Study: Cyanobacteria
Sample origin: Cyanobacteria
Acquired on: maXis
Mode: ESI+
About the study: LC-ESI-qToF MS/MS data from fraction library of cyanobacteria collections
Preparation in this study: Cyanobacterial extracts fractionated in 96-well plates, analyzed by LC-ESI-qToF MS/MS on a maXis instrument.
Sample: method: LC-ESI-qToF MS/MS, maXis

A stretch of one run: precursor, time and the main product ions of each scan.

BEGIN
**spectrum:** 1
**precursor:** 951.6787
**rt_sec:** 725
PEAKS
951.6794 | 100%; 949.6644 | 11%; 949.4431 | 6%; 948.1682 | 6%; 947.6807 | 8%; 906.5861 | 6%; 873.1307 | 6%; 817.6442 | 6%;
750.5626 | 6%; 749.5219 | 11%; 676.8494 | 6%; 675.2454 | 9%; 670.8107 | 6%; 664.4542 | 9%; 633.4428 | 5%; 620.2943 | 5%;
588.5167 | 6%; 583.8669 | 5%; 545.7767 | 6%; 501.3141 | 6%; 499.9027 | 6%; 498.9021 | 8%; 495.2817 | 5%; 493.7505 | 6%;
446.3456 | 5%; 431.9546 | 6%; 362.9352 | 6%; 299.2011 | 8%; 295.9331 | 8%; 235.0886 | 7%; 227.9539 | 5%; 226.9855 | 7%;
226.9527 | 21%; 216.9297 | 6%; 158.9625 | 19%; 142.9379 | 6%
END

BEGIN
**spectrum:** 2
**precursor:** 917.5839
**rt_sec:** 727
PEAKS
917.5824 | 81%; 914.7162 | 10%; 914.4634 | 7%; 913.5946 | 8%; 885.5471 | 9%; 831.5813 | 12%; 830.5814 | 8%; 791.3359 | 7%;
781.4028 | 8%; 774.2987 | 7%; 685.4337 | 11%; 645.4892 | 8%; 643.5189 | 7%; 640.2764 | 28%; 639.2800 | 35%; 638.2668 | 10%;
622.2767 | 8%; 621.2638 | 20%; 607.2640 | 9%; 580.2629 | 9%; 579.2657 | 10%; 566.2546 | 9%; 565.2428 | 12%; 554.2905 | 12%;
553.2701 | 24%; 552.2705 | 51%; 552.1893 | 10%; 551.2697 | 100%; 531.2471 | 7%; 504.2562 | 7%; 498.9038 | 10%; 467.3127 | 7%;
335.1954 | 8%; 274.2147 | 9%; 252.8651 | 8%; 226.9496 | 12%
END

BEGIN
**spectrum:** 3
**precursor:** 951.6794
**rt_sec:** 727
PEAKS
951.6779 | 100%; 949.6573 | 4%; 948.9354 | 3%; 948.8073 | 3%; 948.7158 | 4%; 948.5857 | 4%; 947.7245 | 3%; 912.9897 | 3%;
884.4445 | 3%; 881.3638 | 3%; 838.8208 | 4%; 749.5092 | 3%; 719.8557 | 4%; 702.8567 | 6%; 686.4657 | 3%; 676.4479 | 7%;
645.2010 | 3%; 541.4333 | 3%; 515.8990 | 3%; 494.5861 | 4%; 467.7774 | 3%; 449.4574 | 3%; 432.9225 | 3%; 430.9176 | 10%;
381.1685 | 3%; 377.2004 | 3%; 370.0880 | 3%; 362.9320 | 5%; 310.9625 | 3%; 294.9391 | 4%; 290.1536 | 4%; 283.2566 | 4%;
226.9538 | 6%; 158.9787 | 3%; 145.1422 | 3%; 107.9711 | 3%
END

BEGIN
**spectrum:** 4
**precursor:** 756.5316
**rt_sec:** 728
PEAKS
756.5280 | 100%; 754.0440 | 2%; 753.6725 | 2%; 753.5341 | 3%; 748.2928 | 2%; 746.7748 | 2%; 737.1588 | 2%; 727.5031 | 3%;
713.3979 | 2%; 689.5540 | 2%; 688.4535 | 2%; 686.4217 | 5%; 685.4249 | 5%; 684.3689 | 2%; 680.5582 | 2%; 659.4552 | 2%;
641.4106 | 2%; 626.7812 | 2%; 621.4243 | 2%; 620.4323 | 6%; 560.3707 | 2%; 556.8620 | 2%; 472.9202 | 2%; 430.9152 | 3%;
401.9489 | 2%; 394.3449 | 2%; 379.0681 | 2%; 362.9297 | 3%; 343.3275 | 2%; 325.2570 | 2%; 277.1610 | 2%; 274.1676 | 2%;
243.1000 | 2%; 173.1511 | 2%; 158.9650 | 2%; 134.0693 | 2%
END

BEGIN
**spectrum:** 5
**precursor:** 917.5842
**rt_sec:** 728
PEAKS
917.5798 | 100%; 915.7063 | 11%; 915.6155 | 9%; 915.5701 | 9%; 857.5671 | 12%; 831.5755 | 17%; 830.5669 | 18%; 641.9526 | 9%;
640.2854 | 26%; 639.2785 | 49%; 638.2873 | 9%; 624.2449 | 11%; 622.2741 | 13%; 621.2675 | 13%; 608.2486 | 10%; 607.2532 | 13%;
603.5499 | 10%; 583.8738 | 9%; 579.2551 | 18%; 566.2395 | 10%; 555.2853 | 9%; 554.2855 | 11%; 553.2788 | 33%; 552.2672 | 61%;
551.2635 | 98%; 531.3978 | 9%; 504.2332 | 8%; 498.3177 | 10%; 449.4727 | 8%; 429.0334 | 8%; 423.1839 | 9%; 422.8851 | 9%;
362.9270 | 20%; 327.2015 | 9%; 242.9231 | 19%; 226.9515 | 14%
END

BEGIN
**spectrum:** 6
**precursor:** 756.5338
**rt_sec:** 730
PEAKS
756.5275 | 100%; 754.7734 | 3%; 754.6314 | 2%; 754.5467 | 4%; 754.0497 | 2%; 753.5508 | 2%; 751.7426 | 2%; 711.3835 | 2%;
710.9431 | 1%; 708.8593 | 1%; 692.8380 | 2%; 691.4951 | 1%; 690.4890 | 1%; 686.4322 | 3%; 685.4451 | 2%; 623.9147 | 1%;
622.4393 | 1%; 621.4301 | 2%; 620.4240 | 4%; 595.0925 | 1%; 554.1369 | 1%; 497.2920 | 1%; 494.5521 | 1%; 488.8645 | 1%;
456.1463 | 2%; 430.9203 | 5%; 362.9301 | 3%; 336.9270 | 1%; 301.2236 | 2%; 243.1696 | 1%; 227.9525 | 1%; 226.9489 | 4%;
158.9631 | 1%
END

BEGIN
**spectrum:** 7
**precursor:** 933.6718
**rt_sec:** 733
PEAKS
933.6607 | 100%; 931.6581 | 5%; 897.0923 | 5%; 892.4249 | 6%; 862.7735 | 5%; 838.8506 | 7%; 794.4078 | 6%; 749.5130 | 6%;
703.8564 | 6%; 664.4635 | 7%; 664.2422 | 7%; 662.7967 | 6%; 662.4330 | 5%; 661.2588 | 5%; 658.4449 | 5%; 656.4438 | 5%;
640.2851 | 5%; 639.2847 | 5%; 634.8709 | 11%; 623.2740 | 5%; 590.5045 | 5%; 573.2371 | 7%; 553.1913 | 5%; 551.2663 | 7%;
523.6008 | 5%; 469.3266 | 5%; 466.5415 | 8%; 466.2407 | 7%; 465.0726 | 5%; 430.9262 | 6%; 388.8390 | 5%; 362.9277 | 8%;
277.1810 | 5%; 226.9490 | 17%; 158.9627 | 8%; 147.0805 | 5%
END

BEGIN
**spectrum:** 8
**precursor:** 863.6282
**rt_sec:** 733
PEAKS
863.6227 | 100%; 861.6154 | 12%; 861.4471 | 8%; 860.5685 | 7%; 850.4435 | 7%; 823.0041 | 7%; 795.4341 | 7%; 793.5294 | 8%;
792.6383 | 8%; 792.5375 | 9%; 780.4550 | 7%; 770.8359 | 7%; 726.5215 | 8%; 725.0991 | 7%; 690.4475 | 10%; 688.4045 | 8%;
684.6711 | 9%; 664.4418 | 8%; 659.5526 | 8%; 629.4647 | 7%; 595.2385 | 8%; 588.5042 | 9%; 579.3464 | 11%; 498.8911 | 12%;
496.2145 | 7%; 475.2601 | 9%; 467.5263 | 8%; 437.0923 | 7%; 420.8918 | 9%; 316.9806 | 8%; 300.8889 | 9%; 284.9039 | 9%;
268.9568 | 9%; 226.9487 | 23%; 214.0835 | 8%; 175.1207 | 8%
END

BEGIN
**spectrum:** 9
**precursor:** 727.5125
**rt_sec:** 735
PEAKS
727.5037 | 9%; 725.5158 | 10%; 718.3751 | 3%; 698.9916 | 3%; 698.4919 | 3%; 691.1691 | 3%; 688.4395 | 5%; 687.4406 | 11%;
686.4387 | 43%; 686.3499 | 3%; 685.5721 | 2%; 685.4335 | 100%; 684.6866 | 3%; 670.2512 | 3%; 663.4832 | 3%; 658.4406 | 12%;
625.5369 | 3%; 588.4785 | 4%; 585.4570 | 3%; 498.3400 | 3%; 493.1206 | 3%; 489.7810 | 2%; 447.9173 | 3%; 447.2719 | 3%;
414.2662 | 2%; 388.8515 | 3%; 364.9252 | 3%; 320.8650 | 2%; 311.2914 | 2%; 294.9449 | 2%; 226.9530 | 5%; 216.9258 | 3%;
175.1075 | 3%; 164.9319 | 3%; 146.1167 | 3%; 135.0018 | 3%
END

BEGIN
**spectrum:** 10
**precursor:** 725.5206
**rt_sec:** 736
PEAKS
725.5184 | 21%; 722.4792 | 5%; 722.3888 | 4%; 721.8465 | 4%; 721.4845 | 4%; 710.6570 | 3%; 692.4937 | 4%; 691.4048 | 3%;
690.4738 | 3%; 687.4360 | 20%; 686.4351 | 55%; 685.4317 | 100%; 659.2921 | 3%; 658.4422 | 6%; 655.5622 | 3%; 637.4031 | 3%;
621.4224 | 3%; 581.8083 | 4%; 497.3004 | 5%; 496.5782 | 4%; 469.5639 | 4%; 469.2753 | 4%; 430.9092 | 6%; 421.8915 | 5%;
386.1761 | 3%; 371.1635 | 5%; 354.3326 | 3%; 334.2332 | 3%; 322.8607 | 3%; 318.9003 | 3%; 299.2549 | 4%; 292.9611 | 3%;
265.2331 | 4%; 226.9523 | 6%; 211.1239 | 3%; 158.9557 | 4%
END

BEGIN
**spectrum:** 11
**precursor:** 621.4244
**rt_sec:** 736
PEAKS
621.4165 | 100%; 604.5480 | 19%; 604.4424 | 23%; 579.0133 | 19%; 557.4589 | 20%; 546.3651 | 29%; 538.5184 | 19%; 524.4814 | 19%;
523.2184 | 24%; 520.4318 | 23%; 510.5597 | 22%; 494.5714 | 19%; 441.0663 | 30%; 430.9153 | 19%; 425.1432 | 19%; 415.2796 | 19%;
409.1626 | 22%; 393.2000 | 21%; 382.1898 | 20%; 379.1949 | 29%; 367.2061 | 20%; 366.2191 | 20%; 362.9198 | 24%; 355.2172 | 29%;
341.3578 | 27%; 340.3496 | 36%; 340.2704 | 19%; 312.2937 | 22%; 311.2939 | 25%; 294.9366 | 25%; 292.9645 | 24%; 264.2617 | 26%;
226.9526 | 33%; 216.9201 | 20%; 162.9420 | 19%; 143.0016 | 24%
END

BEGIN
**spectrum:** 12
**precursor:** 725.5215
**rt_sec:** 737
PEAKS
725.5162 | 54%; 722.4686 | 12%; 692.4579 | 5%; 688.4484 | 7%; 687.4415 | 15%; 686.4364 | 62%; 685.8992 | 5%; 685.4349 | 100%;
684.9013 | 4%; 673.8843 | 4%; 662.4379 | 7%; 661.4545 | 4%; 660.5454 | 4%; 660.4349 | 8%; 659.4590 | 8%; 659.4050 | 4%;
658.4452 | 8%; 590.5010 | 4%; 588.5060 | 8%; 535.6506 | 4%; 524.8307 | 8%; 498.3142 | 8%; 497.3049 | 8%; 470.2806 | 4%;
469.2823 | 12%; 451.3276 | 5%; 420.8831 | 4%; 357.1481 | 5%; 300.2304 | 4%; 252.8773 | 4%; 243.0818 | 4%; 239.2344 | 4%;
229.2090 | 4%; 226.9474 | 6%; 226.8890 | 4%; 97.0367 | 6%
END

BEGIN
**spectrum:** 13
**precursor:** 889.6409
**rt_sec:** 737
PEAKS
889.6363 | 100%; 887.6639 | 6%; 887.5706 | 13%; 885.6638 | 8%; 838.8259 | 6%; 816.0438 | 5%; 810.8109 | 5%; 759.4515 | 5%;
751.5293 | 5%; 675.4349 | 5%; 644.7805 | 5%; 638.3840 | 4%; 631.2842 | 5%; 620.4433 | 7%; 610.2801 | 7%; 609.2710 | 19%;
608.2637 | 5%; 592.2911 | 12%; 591.2549 | 7%; 583.3846 | 6%; 568.9022 | 5%; 566.8867 | 6%; 466.5321 | 5%; 465.2064 | 5%;
447.8929 | 6%; 430.9194 | 9%; 362.9243 | 7%; 361.9932 | 4%; 336.9313 | 4%; 332.1378 | 6%; 325.1607 | 8%; 309.2764 | 6%;
226.9520 | 8%; 158.9601 | 8%; 142.9446 | 6%; 136.1188 | 5%
END

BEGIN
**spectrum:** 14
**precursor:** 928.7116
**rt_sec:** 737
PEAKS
928.7081 | 51%; 926.7180 | 22%; 925.5910 | 50%; 729.7337 | 21%; 726.5440 | 25%; 725.5138 | 30%; 702.8969 | 21%; 687.4712 | 20%;
663.4332 | 22%; 660.3102 | 23%; 658.4383 | 24%; 621.4282 | 20%; 621.3537 | 24%; 588.8720 | 24%; 522.2591 | 20%; 469.9311 | 20%;
466.5207 | 30%; 454.9495 | 25%; 392.0885 | 20%; 389.8535 | 22%; 363.9210 | 20%; 362.9309 | 35%; 310.2827 | 31%; 309.2788 | 59%;
304.2539 | 19%; 279.1961 | 23%; 273.1834 | 22%; 265.9567 | 21%; 242.9236 | 20%; 233.1971 | 25%; 226.9492 | 100%; 208.9554 | 27%;
189.1646 | 21%; 161.1285 | 20%; 158.9646 | 24%; 119.0846 | 24%
END

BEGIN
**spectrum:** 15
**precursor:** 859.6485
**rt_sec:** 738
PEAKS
859.6479 | 100%; 856.8521 | 17%; 855.6642 | 17%; 792.5555 | 18%; 787.8474 | 19%; 777.5402 | 16%; 726.5284 | 24%; 725.8737 | 21%;
725.6061 | 17%; 725.5164 | 28%; 696.4645 | 19%; 660.4568 | 20%; 640.3766 | 17%; 592.7997 | 19%; 590.4232 | 17%; 583.8697 | 17%;
566.9124 | 23%; 498.3053 | 17%; 469.2756 | 34%; 467.5370 | 19%; 466.5285 | 17%; 447.9013 | 18%; 437.1845 | 20%; 430.9030 | 29%;
420.8954 | 19%; 362.9237 | 32%; 355.1539 | 18%; 352.9260 | 20%; 317.9064 | 18%; 277.2212 | 17%; 226.9514 | 65%; 216.9262 | 24%;
164.9194 | 16%; 159.1366 | 17%; 158.9595 | 18%; 157.1296 | 17%
END

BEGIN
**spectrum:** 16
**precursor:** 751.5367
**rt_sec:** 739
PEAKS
751.5351 | 100%; 749.5133 | 21%; 748.8516 | 11%; 748.4958 | 13%; 747.8533 | 12%; 727.5062 | 7%; 718.4901 | 8%; 710.3973 | 11%;
709.3801 | 8%; 702.8616 | 7%; 688.4465 | 9%; 685.4525 | 15%; 634.4547 | 8%; 611.7297 | 8%; 499.3065 | 7%; 498.3135 | 16%;
497.3065 | 32%; 496.2918 | 11%; 495.2950 | 34%; 484.0220 | 9%; 475.3167 | 11%; 473.3290 | 7%; 469.2842 | 11%; 362.9329 | 11%;
344.1296 | 8%; 341.2672 | 8%; 339.2446 | 7%; 243.9363 | 8%; 226.9518 | 16%; 203.0720 | 7%; 203.0493 | 7%; 174.7897 | 9%;
174.1090 | 9%; 158.9622 | 18%; 142.9402 | 9%; 115.1119 | 9%
END

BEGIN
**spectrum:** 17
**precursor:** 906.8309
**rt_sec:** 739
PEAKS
905.1244 | 8%; 903.7778 | 12%; 843.6300 | 8%; 840.8290 | 8%; 839.5023 | 11%; 770.8516 | 23%; 768.3837 | 7%; 751.5532 | 8%;
723.5022 | 8%; 702.8698 | 34%; 673.4572 | 7%; 650.1748 | 8%; 641.1590 | 7%; 634.8812 | 28%; 626.2758 | 7%; 625.2628 | 8%;
604.2224 | 8%; 581.2086 | 10%; 576.2748 | 10%; 575.2931 | 9%; 566.8950 | 10%; 503.2523 | 7%; 498.9019 | 19%; 432.9269 | 14%;
430.9182 | 21%; 396.3844 | 7%; 364.9388 | 11%; 362.9300 | 24%; 294.9400 | 15%; 284.3141 | 8%; 283.2715 | 9%; 229.0679 | 9%;
226.9516 | 100%; 158.9622 | 20%; 138.8351 | 8%; 127.8577 | 7%
END

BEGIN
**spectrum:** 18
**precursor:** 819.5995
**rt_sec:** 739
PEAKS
819.5994 | 100%; 816.6293 | 6%; 815.6819 | 4%; 772.8823 | 5%; 753.5386 | 10%; 752.5388 | 9%; 751.5359 | 37%; 749.5649 | 4%;
749.5170 | 7%; 702.8827 | 5%; 692.9781 | 4%; 684.0594 | 4%; 652.9636 | 4%; 651.8809 | 5%; 648.4406 | 4%; 634.8799 | 8%;
631.3408 | 5%; 620.4153 | 5%; 557.3951 | 4%; 535.3290 | 6%; 498.3217 | 8%; 454.3268 | 4%; 430.9240 | 8%; 415.0460 | 4%;
411.1631 | 4%; 410.8403 | 5%; 388.8492 | 4%; 362.9240 | 6%; 311.2505 | 4%; 309.2071 | 5%; 309.0951 | 5%; 286.8565 | 6%;
273.1811 | 4%; 226.9517 | 7%; 217.0792 | 4%; 158.9607 | 4%
END

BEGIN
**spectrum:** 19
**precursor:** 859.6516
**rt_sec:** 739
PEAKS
859.6470 | 100%; 855.7224 | 21%; 777.5421 | 18%; 759.6891 | 17%; 728.7896 | 18%; 726.9742 | 16%; 725.5259 | 24%; 721.4749 | 16%;
709.8482 | 16%; 677.4706 | 16%; 658.4499 | 20%; 652.4178 | 16%; 634.8859 | 18%; 609.9296 | 15%; 605.8377 | 15%; 583.9148 | 16%;
552.3419 | 17%; 542.0914 | 16%; 540.3183 | 15%; 526.2838 | 17%; 472.9741 | 15%; 447.2540 | 16%; 430.9196 | 23%; 426.1917 | 17%;
417.1853 | 16%; 410.2113 | 19%; 317.9118 | 17%; 294.9391 | 17%; 273.1022 | 15%; 252.8779 | 23%; 243.9395 | 15%; 234.0736 | 15%;
226.9502 | 73%; 178.0779 | 16%; 177.0517 | 17%; 161.0203 | 16%
END

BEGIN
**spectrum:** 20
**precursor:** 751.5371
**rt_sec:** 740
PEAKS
751.5346 | 100%; 749.5861 | 2%; 749.5143 | 6%; 748.8539 | 3%; 747.8558 | 5%; 713.4895 | 2%; 710.3801 | 2%; 709.3699 | 2%;
685.4406 | 4%; 678.4545 | 2%; 670.9595 | 2%; 621.4269 | 2%; 616.4783 | 2%; 590.4966 | 2%; 516.0436 | 2%; 503.9146 | 2%;
498.9007 | 2%; 498.3101 | 3%; 497.3113 | 10%; 495.2950 | 8%; 494.5562 | 4%; 475.3123 | 2%; 469.2711 | 2%; 444.3041 | 2%;
313.2709 | 4%; 312.2617 | 2%; 311.2623 | 3%; 263.1702 | 2%; 243.1411 | 2%; 243.0822 | 2%; 163.0593 | 2%; 158.9636 | 3%;
146.1147 | 2%; 145.0511 | 2%; 127.0398 | 2%; 107.9670 | 2%
END

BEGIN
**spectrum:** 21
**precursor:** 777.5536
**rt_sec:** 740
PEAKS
777.5468 | 100%; 775.5693 | 15%; 774.8665 | 8%; 774.6126 | 6%; 755.8375 | 7%; 711.1038 | 6%; 647.4523 | 7%; 645.4276 | 8%;
644.4287 | 13%; 644.1389 | 6%; 638.4253 | 7%; 615.5151 | 6%; 509.3138 | 10%; 496.2984 | 11%; 495.3006 | 15%; 430.9086 | 8%;
423.1281 | 6%; 415.2768 | 7%; 409.3288 | 7%; 392.1758 | 8%; 379.9107 | 6%; 371.1608 | 6%; 362.9334 | 10%; 349.2463 | 6%;
313.0082 | 6%; 268.9348 | 6%; 248.1344 | 6%; 244.9505 | 8%; 226.9536 | 20%; 182.1667 | 7%; 174.9527 | 6%; 164.9145 | 6%;
158.9637 | 6%; 118.1225 | 6%; 118.0857 | 7%; 109.0304 | 8%
END

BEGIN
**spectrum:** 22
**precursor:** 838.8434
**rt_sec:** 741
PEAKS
838.8401 | 9%; 836.5471 | 10%; 835.5820 | 7%; 770.8493 | 12%; 752.5412 | 6%; 748.8445 | 6%; 745.4448 | 6%; 722.0189 | 6%;
718.8461 | 8%; 703.8524 | 8%; 702.8688 | 17%; 676.8685 | 7%; 638.4245 | 7%; 634.8738 | 9%; 632.4169 | 6%; 631.4445 | 6%;
571.4542 | 6%; 568.9452 | 9%; 566.8910 | 35%; 499.9016 | 7%; 498.9365 | 11%; 498.8992 | 17%; 493.3250 | 6%; 430.9104 | 31%;
402.4926 | 6%; 373.1719 | 6%; 362.9311 | 18%; 325.1824 | 7%; 319.2136 | 6%; 294.9381 | 7%; 227.9472 | 5%; 226.9521 | 100%;
226.8351 | 6%; 158.9624 | 17%; 121.0668 | 6%; 90.9638 | 8%
END

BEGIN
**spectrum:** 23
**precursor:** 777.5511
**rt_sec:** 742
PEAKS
777.5473 | 100%; 775.7492 | 7%; 775.5736 | 8%; 774.6633 | 9%; 773.8604 | 6%; 713.5558 | 8%; 712.3675 | 7%; 689.5602 | 7%;
645.4388 | 9%; 644.4334 | 14%; 575.4142 | 6%; 540.9095 | 9%; 524.3290 | 10%; 523.3605 | 6%; 523.3195 | 12%; 512.4013 | 7%;
509.3060 | 13%; 507.1310 | 11%; 504.2536 | 6%; 495.2941 | 15%; 494.5597 | 9%; 488.5190 | 6%; 467.5401 | 7%; 371.1662 | 7%;
357.1407 | 6%; 352.9016 | 6%; 311.2651 | 13%; 275.1279 | 6%; 254.7797 | 7%; 253.1339 | 7%; 226.9532 | 17%; 204.9818 | 7%;
174.9394 | 7%; 145.0475 | 8%; 133.9866 | 8%; 101.0229 | 7%
END

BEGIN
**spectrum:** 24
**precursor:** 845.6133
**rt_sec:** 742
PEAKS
845.6118 | 100%; 842.7062 | 5%; 842.6518 | 4%; 832.5959 | 4%; 794.5739 | 4%; 783.6849 | 4%; 780.5121 | 4%; 780.4034 | 5%;
779.9785 | 5%; 778.5587 | 8%; 777.5474 | 11%; 644.4324 | 8%; 615.4799 | 4%; 594.3708 | 8%; 593.3557 | 4%; 582.3951 | 4%;
563.3390 | 5%; 558.2870 | 4%; 557.7042 | 4%; 524.3397 | 4%; 509.7336 | 5%; 507.1444 | 4%; 498.8965 | 4%; 466.5553 | 4%;
441.0211 | 5%; 433.3029 | 6%; 430.9102 | 13%; 387.2099 | 4%; 378.9140 | 4%; 362.9379 | 4%; 323.8417 | 4%; 292.1991 | 4%;
226.9514 | 14%; 216.9234 | 5%; 164.9271 | 4%; 161.1159 | 4%
END

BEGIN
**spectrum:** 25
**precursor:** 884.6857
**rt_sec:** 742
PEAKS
882.8481 | 16%; 881.6171 | 11%; 881.5201 | 11%; 880.3705 | 9%; 851.5598 | 13%; 845.1260 | 10%; 819.4610 | 11%; 816.8630 | 9%;
814.8813 | 9%; 754.5339 | 12%; 753.5414 | 14%; 752.5360 | 33%; 751.5305 | 100%; 678.4711 | 11%; 644.4473 | 11%; 613.4426 | 9%;
610.2758 | 13%; 609.2648 | 27%; 591.2560 | 32%; 548.2375 | 12%; 531.2430 | 9%; 523.6018 | 9%; 494.5545 | 14%; 448.1331 | 10%;
379.9219 | 10%; 336.9241 | 12%; 310.2865 | 23%; 309.2781 | 59%; 292.2740 | 10%; 242.9237 | 10%; 239.1544 | 10%; 237.2165 | 11%;
217.1081 | 11%; 203.0660 | 10%; 158.9646 | 10%; 147.0904 | 9%
END

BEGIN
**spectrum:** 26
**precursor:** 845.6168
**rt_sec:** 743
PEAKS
845.6113 | 100%; 844.1017 | 1%; 843.7097 | 2%; 842.6831 | 3%; 841.6705 | 1%; 798.8815 | 1%; 787.9902 | 1%; 780.5670 | 2%;
780.3900 | 2%; 779.5540 | 2%; 779.5055 | 1%; 778.5501 | 6%; 777.5462 | 11%; 759.0399 | 1%; 715.9939 | 1%; 702.8702 | 1%;
677.0751 | 1%; 644.4193 | 4%; 634.8941 | 1%; 610.3950 | 1%; 601.4992 | 1%; 566.8792 | 2%; 547.8830 | 1%; 533.4006 | 1%;
495.3033 | 2%; 493.6606 | 2%; 437.1469 | 1%; 425.8661 | 1%; 362.9304 | 1%; 309.2727 | 2%; 273.1902 | 1%; 235.2008 | 1%;
226.9497 | 2%; 198.0859 | 1%; 177.0883 | 1%; 172.8949 | 1%
END

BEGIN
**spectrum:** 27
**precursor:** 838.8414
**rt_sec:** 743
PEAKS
835.7161 | 10%; 813.1809 | 10%; 770.8408 | 17%; 770.4240 | 15%; 752.5515 | 14%; 751.5358 | 11%; 750.4894 | 9%; 719.5713 | 9%;
704.9293 | 10%; 703.8547 | 13%; 702.8613 | 29%; 645.4351 | 12%; 644.4367 | 9%; 634.8710 | 45%; 634.8039 | 9%; 634.4329 | 9%;
632.4279 | 11%; 569.3910 | 9%; 567.8665 | 9%; 566.8910 | 53%; 555.2158 | 10%; 515.4008 | 9%; 498.9014 | 9%; 430.9118 | 24%;
426.2769 | 9%; 362.9242 | 20%; 355.0900 | 10%; 333.2193 | 9%; 326.2165 | 9%; 309.2787 | 20%; 294.9394 | 14%; 233.1879 | 10%;
227.9564 | 9%; 226.9509 | 100%; 159.9761 | 11%; 158.9632 | 31%
END

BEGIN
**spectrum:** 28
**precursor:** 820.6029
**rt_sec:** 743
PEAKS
820.5989 | 39%; 819.0421 | 3%; 817.6292 | 5%; 816.6268 | 11%; 786.0408 | 5%; 775.5403 | 3%; 774.5176 | 4%; 773.5184 | 4%;
753.5345 | 24%; 752.5367 | 59%; 751.5341 | 100%; 749.5434 | 3%; 583.4036 | 3%; 535.2728 | 3%; 513.3022 | 4%; 498.3170 | 5%;
497.3065 | 25%; 496.2978 | 6%; 495.2914 | 5%; 466.5506 | 3%; 451.3090 | 3%; 448.8998 | 3%; 362.9175 | 4%; 313.2752 | 3%;
303.1544 | 4%; 300.0786 | 4%; 284.2596 | 4%; 271.8204 | 4%; 259.0857 | 4%; 226.9513 | 4%; 217.9297 | 3%; 208.9524 | 4%;
158.9616 | 7%; 147.0058 | 3%; 146.1169 | 3%; 97.0269 | 3%
END

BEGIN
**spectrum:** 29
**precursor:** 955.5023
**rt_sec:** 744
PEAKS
910.5001 | 19%; 909.4908 | 26%; 812.0180 | 7%; 774.5172 | 7%; 773.5051 | 22%; 754.5618 | 7%; 753.5496 | 12%; 752.5316 | 52%;
751.5294 | 100%; 736.5117 | 7%; 702.8755 | 7%; 669.1500 | 7%; 650.2948 | 7%; 604.9009 | 7%; 537.2941 | 8%; 536.2867 | 7%;
535.2845 | 18%; 512.8019 | 8%; 500.3373 | 8%; 498.8961 | 6%; 498.2995 | 10%; 497.3107 | 9%; 496.2953 | 8%; 495.2934 | 22%;
494.5800 | 8%; 472.3714 | 7%; 400.8969 | 8%; 399.2927 | 7%; 298.0035 | 9%; 289.1285 | 6%; 242.9328 | 6%; 228.9529 | 6%;
226.9512 | 22%; 205.0073 | 7%; 174.0796 | 8%; 161.0148 | 7%
END

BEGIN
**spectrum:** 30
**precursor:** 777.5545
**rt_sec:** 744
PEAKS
777.5551 | 50%; 775.8804 | 5%; 775.7548 | 5%; 775.5698 | 100%; 774.8678 | 4%; 774.3477 | 4%; 773.5877 | 4%; 705.5430 | 5%;
700.9044 | 4%; 693.0659 | 4%; 647.4010 | 4%; 645.4339 | 6%; 644.4321 | 8%; 523.3339 | 6%; 507.1328 | 4%; 496.2881 | 4%;
495.5596 | 4%; 495.3011 | 9%; 492.3752 | 4%; 466.5350 | 6%; 455.3063 | 4%; 430.9037 | 4%; 371.1671 | 4%; 352.3320 | 4%;
350.3700 | 3%; 340.2857 | 4%; 301.2175 | 4%; 294.9473 | 4%; 292.2332 | 4%; 243.9412 | 4%; 226.9527 | 4%; 216.9205 | 4%;
158.9647 | 6%; 118.1202 | 4%; 110.8434 | 4%; 90.9752 | 4%
END

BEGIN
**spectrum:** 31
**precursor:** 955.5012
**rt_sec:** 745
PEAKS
953.6898 | 12%; 951.6584 | 11%; 910.4933 | 10%; 909.4930 | 13%; 819.5226 | 10%; 809.6331 | 8%; 774.5249 | 12%; 753.5433 | 12%;
752.5342 | 61%; 751.5350 | 100%; 751.3682 | 9%; 740.8717 | 8%; 735.5514 | 8%; 537.3038 | 15%; 536.2979 | 13%; 535.2963 | 14%;
504.9152 | 8%; 502.4990 | 9%; 498.9188 | 9%; 497.3554 | 9%; 497.3094 | 17%; 495.2927 | 10%; 491.9337 | 8%; 466.5725 | 8%;
463.2086 | 8%; 452.5124 | 8%; 452.4827 | 8%; 430.9136 | 11%; 361.2404 | 8%; 348.9076 | 8%; 259.0764 | 8%; 226.9505 | 12%;
203.0433 | 8%; 200.9519 | 8%; 158.9630 | 9%; 97.0328 | 9%
END

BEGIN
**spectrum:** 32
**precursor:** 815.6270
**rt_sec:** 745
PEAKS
815.6222 | 30%; 813.8060 | 4%; 813.6223 | 3%; 812.5768 | 4%; 783.7623 | 4%; 774.5167 | 6%; 773.5268 | 6%; 756.1103 | 5%;
753.5497 | 4%; 752.5363 | 43%; 751.5304 | 100%; 751.2317 | 4%; 681.4739 | 3%; 644.4263 | 4%; 634.8889 | 3%; 557.2673 | 5%;
537.2595 | 3%; 498.3811 | 4%; 498.3237 | 3%; 497.3097 | 15%; 495.2859 | 4%; 419.3171 | 4%; 404.9116 | 4%; 307.1698 | 3%;
299.1847 | 4%; 284.9078 | 3%; 283.2509 | 3%; 252.8870 | 5%; 249.1037 | 3%; 235.1369 | 3%; 226.9496 | 9%; 203.0461 | 3%;
173.0756 | 3%; 158.9615 | 5%; 132.9865 | 3%; 123.9322 | 3%
END

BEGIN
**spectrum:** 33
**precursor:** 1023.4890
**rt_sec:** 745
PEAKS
1021.7257 | 34%; 1021.6151 | 9%; 989.7223 | 10%; 980.9147 | 8%; 978.4891 | 9%; 977.4733 | 37%; 953.6706 | 10%; 774.5080 | 9%;
774.4858 | 9%; 773.5093 | 19%; 757.4625 | 9%; 753.5380 | 14%; 752.5388 | 53%; 751.5334 | 100%; 749.5145 | 9%; 588.5633 | 9%;
538.3209 | 9%; 535.2891 | 16%; 530.5266 | 8%; 514.8864 | 8%; 498.3034 | 9%; 497.3055 | 11%; 496.9294 | 8%; 495.2887 | 10%;
469.9356 | 9%; 430.9158 | 8%; 401.9378 | 9%; 391.8759 | 8%; 365.1341 | 10%; 362.9140 | 10%; 352.9149 | 11%; 313.2720 | 8%;
310.9200 | 9%; 226.9512 | 29%; 119.0086 | 11%; 90.9752 | 9%
END

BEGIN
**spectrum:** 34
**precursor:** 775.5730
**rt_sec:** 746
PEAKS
775.5719 | 100%; 773.6457 | 2%; 773.5616 | 4%; 773.4917 | 2%; 773.3755 | 2%; 772.8621 | 3%; 771.5408 | 2%; 709.4619 | 2%;
644.4277 | 3%; 635.9029 | 2%; 634.8890 | 2%; 566.8912 | 2%; 523.3209 | 2%; 522.6270 | 2%; 496.2908 | 2%; 495.2953 | 2%;
466.5351 | 2%; 440.8636 | 2%; 432.9521 | 2%; 432.9232 | 2%; 430.9132 | 4%; 362.9254 | 2%; 339.2926 | 2%; 325.2731 | 2%;
284.2693 | 2%; 270.3245 | 2%; 226.9565 | 6%; 219.2103 | 2%; 185.0468 | 2%; 173.1613 | 2%; 162.0574 | 2%; 158.9614 | 2%;
153.0584 | 2%; 142.9427 | 2%; 133.9847 | 2%; 118.1227 | 2%
END

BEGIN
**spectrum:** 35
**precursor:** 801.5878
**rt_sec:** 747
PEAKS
801.5858 | 100%; 799.4865 | 15%; 798.4463 | 6%; 797.6484 | 6%; 768.3540 | 6%; 734.4860 | 6%; 733.4240 | 8%; 730.5327 | 7%;
730.4467 | 6%; 677.0732 | 6%; 663.4310 | 9%; 648.3102 | 8%; 634.9258 | 7%; 498.9065 | 8%; 491.3003 | 7%; 430.9122 | 28%;
408.2839 | 6%; 363.9322 | 7%; 362.9292 | 19%; 360.2477 | 6%; 320.8632 | 6%; 282.3150 | 9%; 265.9773 | 6%; 263.8235 | 7%;
242.9371 | 6%; 241.0271 | 6%; 233.8458 | 7%; 227.9569 | 7%; 226.9540 | 49%; 226.8930 | 6%; 211.2061 | 7%; 206.9046 | 6%;
159.9668 | 7%; 158.9616 | 13%; 138.9855 | 6%; 89.8856 | 6%
END

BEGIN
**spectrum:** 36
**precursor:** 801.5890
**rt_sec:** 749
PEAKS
801.5869 | 100%; 799.4755 | 2%; 798.5208 | 1%; 797.6590 | 1%; 761.5930 | 1%; 749.8586 | 1%; 741.7123 | 1%; 732.4521 | 1%;
670.7532 | 1%; 662.4299 | 1%; 635.4069 | 1%; 634.8724 | 3%; 592.8201 | 1%; 566.8886 | 3%; 565.3914 | 1%; 551.4112 | 1%;
551.1355 | 1%; 529.3327 | 1%; 498.9036 | 5%; 486.8364 | 1%; 483.0283 | 1%; 465.2071 | 1%; 431.9168 | 1%; 430.9131 | 7%;
377.2236 | 1%; 363.9349 | 2%; 362.9250 | 2%; 355.2069 | 1%; 311.2797 | 1%; 292.9585 | 1%; 291.1663 | 1%; 272.8817 | 1%;
226.9940 | 1%; 226.9500 | 7%; 216.9266 | 1%; 158.9699 | 2%
END
